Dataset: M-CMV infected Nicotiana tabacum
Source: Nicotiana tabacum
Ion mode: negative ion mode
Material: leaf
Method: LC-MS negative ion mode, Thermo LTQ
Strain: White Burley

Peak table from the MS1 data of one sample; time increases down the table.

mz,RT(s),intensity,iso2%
541.6,321,3.9e3,-
634.5,321,2.9e3,-
458.6,321,1.7e3,-
894.1,321,1.6e3,-
824.9,321,1.5e3,-
543.5,321,8.6e2,-
323.4,321,5.1e3,-
489.5,321,3.3e3,-
695.3,321,2.9e3,-
757.5,321,2.6e3,-
393.1,321,2.3e3,-
604.6,321,2.2e3,-
324.5,321,2.2e3,-
605.5,321,1.9e3,-
650.6,321,1.8e3,-
412.6,321,1.8e3,-
478.5,321,1.2e3,-
114.3,321,1.2e3,-
395.2,322,4.5e3,-
411.5,322,3.3e3,-
474.6,322,2.8e3,-
903.6,322,2.6e3,-
251.4,322,2.5e3,-
741.6,322,2.5e3,-
756.7,322,2.3e3,-
392.6,322,2.1e3,-
503.4,322,2.0e3,-
714.6,322,1.9e3,-
889.6,322,1.4e3,-
464.4,322,1.2e3,-
937.6,322,9.6e2,-
651.6,322,2.9e3,-
731.5,322,2.6e3,-
778.6,322,2.2e3,-
694.9,322,1.9e3,-
583.6,322,1.7e3,-
841.1,322,1.6e3,-
880.4,322,1.4e3,-
685.6,323,5.3e3,-
808.3,323,4.6e3,-
239.3,323,3.8e3,-
585.7,323,3.8e3,-
715.6,323,3.5e3,-
417.0,323,3.3e3,-
391.3,323,2.9e3,-
765.5,323,2.9e3,-
275.4,323,2.7e3,-
513.3,323,2.5e3,-
847.3,323,1.9e3,-
191.2,323,9.6e2,-
338.4,323,5.0e3,-
791.8,323,4.9e3,-
658.5,323,4.8e3,-
314.4,323,4.8e3,-
767.6,323,4.0e3,-
885.9,323,3.9e3,-
740.7,323,3.7e3,-
673.6,323,3.4e3,-
723.0,323,3.1e3,-
730.6,323,2.2e3,-
480.6,323,2.0e3,-
393.5,323,1.8e3,-
890.8,323,1.6e3,-
917.9,323,1.5e3,-
528.5,323,1.4e3,-
867.4,324,4.4e3,-
700.6,324,3.9e3,-
739.6,324,3.2e3,-
587.6,324,2.7e3,-
728.6,324,2.3e3,-
451.4,324,2.0e3,-
416.1,324,1.8e3,-
493.5,324,1.8e3,-
570.5,324,1.4e3,-
438.5,324,1.4e3,-
350.6,324,1.3e3,-
220.3,324,1.1e3,-
563.5,324,1.1e3,-
407.4,324,3.2e3,-
710.6,324,2.5e3,-
497.4,324,2.3e3,-
429.3,324,2.3e3,-
829.5,324,2.2e3,-
737.7,324,1.9e3,-
382.5,324,1.8e3,-
623.6,324,1.6e3,-
390.0,324,1.6e3,-
723.7,324,4.9e3,-
668.7,324,4.5e3,-
351.4,324,3.7e3,-
527.5,324,2.9e3,-
609.5,324,2.4e3,-
376.3,324,2.3e3,-
401.5,324,2.2e3,-
799.7,324,1.7e3,-
693.6,324,1.5e3,-
925.8,324,1.3e3,-
114.0,324,9.2e2,-
713.6,325,3.9e3,-
871.5,325,2.9e3,-
